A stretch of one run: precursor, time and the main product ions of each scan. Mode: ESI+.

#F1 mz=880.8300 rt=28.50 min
- 624.5215  1000
- 623.6027  746
- 607.4180  715
- 597.4420  534
- 600.3256  309
- 601.2909  281
- 598.5746  234
- 578.4575  225
- 580.9088  198
- 579.7243  124
- 551.5935  108
- 604.6868  100
- 603.5884  88
- 626.5942  76

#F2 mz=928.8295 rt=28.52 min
- 911.7305  1000
- 629.3553  361
- 893.7283  137
- 629.8945  125
- 601.4182  124
- 655.4344  117
- 603.6818  39
- 605.1917  37
- 577.7355  33
- 645.3211  28
- 911.0427  26
- 216.8630  17

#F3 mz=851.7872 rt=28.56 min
- 578.4061  1000
- 577.4656  655
- 552.6241  205
- 834.3677  135
- 579.0367  106
- 580.5955  17

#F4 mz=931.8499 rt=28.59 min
- 914.8025  1000
- 603.5505  389
- 632.5256  361
- 631.4081  295
- 895.9954  182
- 606.5331  133
- 604.7658  83
- 634.2985  68
- 658.2728  44
- 649.5455  35
- 830.7273  34
- 658.9091  33

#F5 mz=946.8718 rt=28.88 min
- 647.6823  1000
- 929.5750  382
- 603.5554  235
- 673.6251  189
- 929.0413  74
- 661.5455  56
- 633.8182  42
- 591.7273  41
- 645.4545  38
- 617.7273  36

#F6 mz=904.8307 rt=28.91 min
- 605.4465  1000
- 577.4457  634
- 631.4974  621
- 603.4762  573
- 604.5303  354
- 887.5404  244
- 886.5964  81
- 575.4656  59
- 607.6126  50
- 630.4949  46
- 633.4323  31
- 602.4907  26
- 578.4025  22
- 606.5045  19

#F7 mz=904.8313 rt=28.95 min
- 605.4481  1000
- 631.4892  622
- 577.4243  607
- 603.4665  416
- 887.5860  247
- 604.4906  156
- 575.4304  52
- 607.4780  48
- 633.4971  30
- 602.7343  24
- 886.6862  20
- 630.4608  16
- 869.6852  12

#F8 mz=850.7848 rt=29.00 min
- 577.4161  1000
- 551.4265  361
- 833.5221  103
- 576.3912  23
- 579.4109  19
- 550.3652  17
- 549.4041  14
- 578.3915  12

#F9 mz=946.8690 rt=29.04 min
- 647.5527  1000
- 603.4912  734
- 929.7240  374
- 617.6710  348
- 591.5259  289
- 619.5573  277
- 645.8059  270
- 631.5694  167
- 339.2598  128
- 659.2610  103
- 633.6725  99
- 659.8678  76
- 675.4917  62
- 650.6364  35

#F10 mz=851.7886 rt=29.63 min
- 578.5395  1000
- 552.4981  836
- 577.5720  385
- 551.5408  276
- 834.3881  204
- 240.0047  27

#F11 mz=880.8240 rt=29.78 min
- 579.5388  1000
- 623.5121  580
- 606.4531  537
- 580.6293  476
- 624.4727  342
- 607.3512  261
- 598.4028  196
- 863.3666  191
- 732.2364  177
- 862.7680  165
- 577.7704  159
- 581.5053  116
- 600.5889  105
- 578.5909  98

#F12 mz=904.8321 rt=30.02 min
- 605.4585  1000
- 577.4590  604
- 631.4600  590
- 603.4340  401
- 887.5778  237
- 575.3724  66
- 604.4250  65
- 607.5538  46
- 633.4792  26
- 869.6290  20
- 886.9504  13
- 579.5189  12

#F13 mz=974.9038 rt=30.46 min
- 675.7467  1000
- 603.5573  695
- 957.6949  161
- 577.5928  94
- 619.5079  94
- 265.3167  76
- 645.7717  76
- 647.8182  51
- 411.2727  49

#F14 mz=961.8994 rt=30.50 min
- 662.5293  1000
- 944.5910  786
- 649.5501  707
- 679.5087  647
- 651.6533  360
- 604.4346  321
- 660.5840  305
- 661.7333  303
- 653.6025  301
- 655.7339  272
- 632.4774  260
- 606.6564  216
- 945.2178  186
- 633.6766  185

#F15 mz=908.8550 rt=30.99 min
- 634.4835  1000
- 635.5530  1000
- 626.4965  771
- 607.6871  736
- 579.4642  636
- 578.5263  588
- 625.4798  554
- 608.5950  498
- 609.6566  469
- 891.7032  427
- 603.5562  382
- 577.5310  240
- 856.5301  219
- 606.5112  214

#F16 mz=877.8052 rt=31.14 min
- 578.4618  1000
- 604.4137  592
- 577.4715  553
- 603.4132  324
- 860.5673  243
- 576.4421  33
- 860.0546  27
- 575.5175  19
- 602.3875  16
- 580.5972  16

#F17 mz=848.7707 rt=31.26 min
- 575.4105  1000
- 577.4395  721
- 549.3586  577
- 551.4303  205
- 831.4727  188
- 603.4533  84
- 575.9272  43
- 576.5013  32
- 574.2955  14
- 550.4559  14
- 780.5515  11

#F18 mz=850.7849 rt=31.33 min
- 577.4107  1000
- 551.3945  354
- 833.5022  118
- 576.4482  96
- 578.4120  61
- 550.4363  51
- 579.4509  42
- 549.4828  32
- 575.4052  28
- 832.6436  25
- 552.4685  14

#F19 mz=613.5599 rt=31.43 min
- 544.7402  1000
- 578.5792  980
- 314.3359  734
- 358.0259  581
- 595.8711  531
- 357.0617  517
- 313.3353  468
- 340.2515  402
- 355.0338  352
- 355.9291  337
- 596.4506  302
- 523.9150  113
- 339.2211  107
- 221.2781  95

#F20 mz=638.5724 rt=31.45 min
- 339.2754  1000
- 603.5871  989
- 621.3810  740
- 341.3220  492
- 367.2624  277
- 365.2459  215
- 570.7228  121
- 463.3316  107
- 575.5040  83
- 620.5451  61
- 515.7326  44
- 492.8742  27
- 314.0376  24
- 494.9576  21

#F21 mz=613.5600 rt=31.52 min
- 578.4335  1000
- 313.2741  800
- 544.9048  659
- 358.0979  647
- 339.3222  589
- 340.3102  548
- 596.3915  547
- 357.1364  417
- 356.1094  402
- 314.2239  383
- 355.0968  156
- 522.8143  107
- 268.0741  102
- 452.3552  101

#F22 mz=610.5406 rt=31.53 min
- 354.9774  1000
- 313.3286  203
- 575.3828  138
- 337.2510  102
- 221.2094  61
- 593.3045  60
- 281.1478  54
- 266.9962  38
- 370.8976  35
- 542.9778  33
- 592.5743  30
- 591.9801  21
- 567.0125  15
- 311.1406  13

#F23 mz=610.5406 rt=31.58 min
- 354.9780  1000
- 575.4777  202
- 313.2339  172
- 593.4518  127
- 337.3138  122
- 281.1701  116
- 267.0348  84
- 339.3241  81
- 221.2113  49
- 370.8604  49
- 592.7394  45
- 542.9522  31
- 576.8193  30
- 311.2767  25

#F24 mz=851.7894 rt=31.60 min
- 578.4548  1000
- 577.4621  568
- 552.4069  332
- 551.4829  229
- 834.6122  104
- 580.5132  41
- 579.5115  31
- 576.8974  26
- 576.2305  14

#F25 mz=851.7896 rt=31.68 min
- 578.4370  1000
- 577.4833  518
- 552.4119  344
- 551.4052  201
- 834.3291  65
- 834.8378  34
- 576.6479  32
- 579.4909  28
- 550.3693  27
- 580.5078  27

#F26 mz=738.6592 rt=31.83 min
- 465.2964  1000
- 577.4553  687
- 439.2835  639
- 467.3210  90
- 721.4219  76
- 549.4988  32
- 437.3018  21
- 464.3023  20
- 438.4807  17
- 703.6981  14
- 605.5857  14
- 576.7214  14
- 493.4284  14
- 466.2145  11

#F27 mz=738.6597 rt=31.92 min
- 465.2945  1000
- 577.4467  650
- 439.2819  623
- 467.3849  77
- 721.5502  74
- 576.8966  36
- 549.4402  34
- 440.4372  20
- 464.3281  18
- 493.3321  18
- 605.5530  17
- 437.3902  16
- 466.3946  14
- 441.3380  13

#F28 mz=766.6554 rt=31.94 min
- 493.2685  1000
- 467.3313  645
- 577.4105  305
- 465.3559  100
- 749.3363  73
- 605.4061  69
- 466.4131  55
- 731.3627  26
- 439.3239  23
- 475.4542  20
- 604.3620  12
- 591.5739  12
- 468.4952  11
- 479.5504  10

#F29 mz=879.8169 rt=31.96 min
- 606.4568  1000
- 578.4599  928
- 580.4429  833
- 579.4786  791
- 605.4418  533
- 862.6395  348
- 577.4487  346
- 604.6011  265
- 597.4681  133
- 603.5092  118
- 623.5588  55
- 844.7273  16
- 552.4545  14
- 576.0000  10

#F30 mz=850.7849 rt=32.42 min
- 577.4300  1000
- 551.4402  374
- 576.4514  109
- 833.4693  89
- 578.4988  69
- 550.4844  67
- 579.4357  63
- 575.4494  33
- 549.4567  26
- 605.3508  17
- 553.5065  11

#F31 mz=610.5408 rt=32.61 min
- 355.0191  1000
- 575.3987  121
- 313.2039  116
- 593.2983  85
- 280.8977  70
- 267.0325  53
- 337.2540  52
- 339.3201  44
- 221.1278  42
- 370.8552  33
- 311.1929  31
- 592.3981  17
- 576.7343  12

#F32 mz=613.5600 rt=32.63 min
- 578.4818  1000
- 358.1452  788
- 596.5113  723
- 314.2910  480
- 340.1761  478
- 339.1854  461
- 313.3052  356
- 356.0327  304
- 357.0256  299
- 544.6985  273
- 354.9572  136
- 545.7867  125
- 282.2673  83
- 424.0972  81

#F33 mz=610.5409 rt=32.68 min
- 354.9655  1000
- 575.3246  155
- 313.2560  119
- 370.9546  90
- 593.3541  72
- 281.1450  64
- 267.0779  55
- 337.3709  51
- 592.5588  50
- 221.1526  26
- 577.0247  18
- 311.3696  16
- 310.8228  11

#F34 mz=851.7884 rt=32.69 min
- 578.4460  1000
- 577.4555  537
- 552.4645  336
- 551.4458  213
- 834.5049  69
- 579.5706  35
- 580.4763  19
- 550.6216  14

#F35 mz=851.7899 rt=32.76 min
- 578.4371  1000
- 577.4777  575
- 552.4453  363
- 551.4983  206
- 834.6323  85
- 579.4947  45
- 576.3879  26
- 580.5351  18
- 550.5800  15
- 553.5627  14
- 554.4909  13
- 549.5623  10

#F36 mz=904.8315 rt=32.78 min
- 605.4441  1000
- 603.4465  514
- 631.5388  453
- 577.4664  411
- 604.5347  275
- 887.6942  259
- 575.4417  92
- 607.4094  30
- 846.5932  26
- 869.7728  24
- 607.9469  21
- 887.1318  19
- 531.0406  19
- 579.2728  11

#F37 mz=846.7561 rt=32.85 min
- 575.4380  1000
- 573.3607  577
- 829.5137  364
- 549.3627  320
- 547.3914  201
- 601.4988  125
- 577.4741  86
- 811.6880  81
- 313.3802  47
- 574.8932  45
- 551.5061  38
- 339.3015  29
- 603.4630  23
- 578.6255  11

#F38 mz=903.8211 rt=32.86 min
- 604.5627  1000
- 603.4722  392
- 886.6533  208
- 602.5923  105
- 630.4964  84
- 606.6673  49
- 340.3086  17
- 629.9553  15
- 868.4935  13
- 578.5870  13

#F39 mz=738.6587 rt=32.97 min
- 465.3010  1000
- 577.4371  824
- 439.2808  682
- 721.3907  112
- 467.4305  71
- 493.4470  34
- 549.4600  27
- 605.5012  25
- 703.6769  19
- 464.3535  19
- 437.3814  18
- 576.3040  15
- 591.4657  12
- 440.2618  10

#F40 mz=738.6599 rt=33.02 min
- 465.2918  1000
- 577.4448  656
- 439.2704  556
- 721.4066  91
- 467.3055  84
- 576.8975  37
- 549.4928  34
- 464.2880  31
- 437.2928  13
- 440.4669  13
- 493.2824  12
- 703.5808  12
- 605.4638  12

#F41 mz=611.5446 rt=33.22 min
- 355.9719  1000
- 354.9864  846
- 576.5887  117
- 281.2325  97
- 371.8257  64
- 338.2466  61
- 222.0700  60
- 339.1796  48
- 594.4989  46
- 329.0015  41
- 221.0851  35
- 267.0865  34
- 370.9510  33
- 558.7278  31

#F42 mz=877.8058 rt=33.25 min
- 578.4476  1000
- 577.4623  657
- 604.4083  633
- 603.4203  376
- 860.5985  280
- 576.4343  39
- 859.9337  18
- 580.6348  16
- 842.6614  13
- 859.3979  11

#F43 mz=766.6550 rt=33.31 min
- 493.3186  1000
- 467.4050  682
- 577.3987  290
- 605.4977  70
- 749.4722  62
- 465.4249  55
- 466.3741  52
- 494.3505  21
- 492.4843  19
- 495.4174  16
- 469.4104  15
- 698.7675  15
- 731.6025  14
- 604.6426  13

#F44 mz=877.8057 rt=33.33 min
- 578.4455  1000
- 577.4965  683
- 604.4398  673
- 603.4722  363
- 860.5148  337
- 580.5353  29
- 576.3740  27
- 842.7377  20
- 579.4643  13
- 859.5317  12
- 606.6652  12
- 605.5090  11
- 861.1061  10

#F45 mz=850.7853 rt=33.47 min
- 577.4432  1000
- 551.3967  327
- 833.4850  107
- 576.4216  90
- 578.5413  69
- 550.4142  64
- 579.5098  58
- 575.4680  29
- 549.3798  27
- 553.4958  16
- 552.4371  16

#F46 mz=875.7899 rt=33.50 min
- 858.5845  1000
- 576.4784  758
- 602.4534  693
- 575.4037  444
- 578.5983  359
- 601.4630  318
- 577.5142  222
- 604.4768  209
- 603.4490  167
- 840.6595  129
- 857.9351  59
- 340.2038  29
- 313.1761  20
- 320.2294  18

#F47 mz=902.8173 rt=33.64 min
- 603.4708  1000
- 885.3366  108
- 629.5059  105
- 885.9861  91
- 605.4771  50
- 575.4016  26
- 602.5400  24
- 631.6243  18
- 577.4501  18
- 601.5900  16
- 578.6475  14

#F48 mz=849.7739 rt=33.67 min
- 576.4353  1000
- 578.4606  634
- 550.4359  572
- 575.4105  506
- 577.4597  411
- 549.4083  378
- 832.6152  168
- 552.4095  138
- 604.3652  111
- 551.5352  67
- 603.5837  27
- 548.3719  12
- 814.4957  11

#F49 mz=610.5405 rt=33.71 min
- 355.0811  1000
- 575.3876  153
- 267.0575  115
- 593.3911  111
- 281.0621  102
- 221.0862  96
- 337.2527  66
- 370.9601  51
- 576.8990  18
- 311.1877  16
- 592.8250  15
- 502.9103  12
- 339.1695  11
- 465.4068  11

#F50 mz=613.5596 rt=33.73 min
- 578.4848  1000
- 357.0396  879
- 358.0647  767
- 340.2980  463
- 313.2296  432
- 596.3954  431
- 355.0700  364
- 356.0715  354
- 339.3303  335
- 314.1353  328
- 595.4795  232
- 544.3637  155
- 544.9226  141
- 374.1221  125

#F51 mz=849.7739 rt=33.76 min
- 576.4802  1000
- 550.4042  659
- 578.5473  645
- 575.4688  518
- 577.4979  410
- 549.3763  317
- 832.5178  254
- 552.4613  174
- 604.5075  150
- 551.3555  68
- 603.4741  40
- 313.3212  27
- 263.3082  13

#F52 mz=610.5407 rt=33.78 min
- 354.9846  1000
- 575.4914  117
- 313.1428  110
- 371.0656  77
- 221.1262  69
- 593.4699  58
- 337.1643  47
- 266.9915  46
- 281.1077  43
- 592.7162  36
- 339.3536  21
- 311.1293  20
- 542.8373  10

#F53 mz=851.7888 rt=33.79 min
- 578.4531  1000
- 577.4678  530
- 552.4280  367
- 551.4070  185
- 834.3987  85
- 579.5745  37
- 580.4269  35
- 550.5579  23
- 576.5527  17

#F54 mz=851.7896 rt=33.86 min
- 578.4545  1000
- 577.4492  518
- 552.5472  329
- 551.4476  257
- 834.5616  77
- 576.5352  27
- 580.6606  23
- 579.5803  20
- 550.4854  11

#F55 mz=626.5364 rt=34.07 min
- 465.2852  1000
- 327.1792  217
- 609.2704  116
- 355.2049  16
- 608.5139  10

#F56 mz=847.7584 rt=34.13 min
- 576.4990  1000
- 574.4046  721
- 830.5967  556
- 573.4848  438
- 575.4388  404
- 550.3624  289
- 548.3633  191
- 549.4596  171
- 547.5325  130
- 602.5668  125
- 578.5660  109
- 812.6167  75
- 577.4557  65
- 601.5237  43

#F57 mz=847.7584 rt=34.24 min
- 576.4515  1000
- 574.3669  879
- 830.6537  733
- 575.4807  569
- 573.4274  357
- 550.4080  336
- 548.4397  251
- 602.5698  212
- 812.6935  139
- 547.4654  137
- 578.6254  123
- 549.3926  70
- 746.5959  40
- 794.9893  39

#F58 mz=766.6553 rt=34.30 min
- 493.3112  1000
- 467.3080  696
- 577.2979  247
- 465.4238  91
- 577.8224  63
- 605.5707  61
- 466.3498  53
- 749.5624  47
- 731.4660  35
- 495.2686  22
- 748.8179  17
- 494.3022  16
- 469.3948  14
- 479.4757  14

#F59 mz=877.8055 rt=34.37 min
- 578.5499  1000
- 577.4794  713
- 604.4556  631
- 603.5093  375
- 860.5286  309
- 576.8452  50
- 842.8398  21
- 859.6120  18
- 576.2143  17
- 606.5679  15
- 580.5374  13

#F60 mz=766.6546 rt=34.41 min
- 493.3095  1000
- 467.2913  669
- 577.4244  300
- 465.4063  98
- 749.5344  81
- 466.3503  61
- 605.5906  56
- 604.5770  28
- 731.4996  25
- 495.3667  24
- 491.2323  24
- 439.4890  15
- 492.2715  15
- 479.5439  11

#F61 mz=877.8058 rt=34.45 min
- 578.4544  1000
- 604.4645  709
- 577.4541  658
- 603.4711  424
- 860.5784  341
- 606.6577  28
- 859.5930  25
- 580.4045  24
- 605.5466  18
- 576.4766  16
- 579.4680  13
- 575.5040  13
- 842.7863  10

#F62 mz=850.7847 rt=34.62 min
- 577.4350  1000
- 551.4553  347
- 833.4731  121
- 576.5075  107
- 578.4406  68
- 550.4637  64
- 579.5139  53
- 575.3060  29
- 549.5222  16
- 552.5657  12
- 605.4464  11
- 832.6236  11

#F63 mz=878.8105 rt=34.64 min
- 579.4489  1000
- 605.4619  932
- 578.4542  906
- 577.4760  544
- 604.4365  473
- 861.6877  356
- 603.3445  106
- 860.9547  59
- 843.4728  26
- 314.2303  16
- 606.5314  16
- 341.3242  14
- 580.3158  11

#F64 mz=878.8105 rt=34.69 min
- 579.4485  1000
- 578.4469  925
- 605.4744  887
- 577.4368  545
- 861.5878  514
- 604.5350  437
- 603.5645  151
- 581.5170  36
- 580.5001  25
- 551.4138  13

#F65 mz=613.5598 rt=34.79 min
- 357.9745  1000
- 578.6697  853
- 596.1586  426
- 340.2575  398
- 313.3519  395
- 356.9947  394
- 356.1154  365
- 314.3256  341
- 339.2256  253
- 452.3629  231
- 371.9015  93
- 373.9092  84
- 438.2728  82
- 544.8167  82

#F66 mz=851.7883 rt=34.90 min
- 578.4429  1000
- 577.4851  536
- 552.4203  302
- 551.4871  182
- 834.4664  81
- 580.3859  27
- 579.4417  27
- 576.3521  23
- 550.3806  18
- 833.4291  12

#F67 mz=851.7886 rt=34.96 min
- 578.4410  1000
- 577.4973  573
- 552.4138  299
- 551.4003  178
- 834.5844  110
- 579.3559  38
- 576.8724  33
- 580.4272  33
- 550.4303  24
- 549.4927  17
- 576.2863  15

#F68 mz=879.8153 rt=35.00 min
- 578.4251  1000
- 606.5262  999
- 580.4709  883
- 579.5212  753
- 605.4878  484
- 577.3781  474
- 862.5850  380
- 604.5126  186
- 597.5505  119
- 603.9581  53
- 833.6695  40
- 844.4982  33
- 625.8182  20

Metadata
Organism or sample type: Mus musculus
Mass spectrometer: LTQ-FT Thermo Scientific
Method: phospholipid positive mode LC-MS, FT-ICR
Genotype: wild type
Material: hepatocyte lipid droplets
Treatment: fed high-fat diet
Dataset: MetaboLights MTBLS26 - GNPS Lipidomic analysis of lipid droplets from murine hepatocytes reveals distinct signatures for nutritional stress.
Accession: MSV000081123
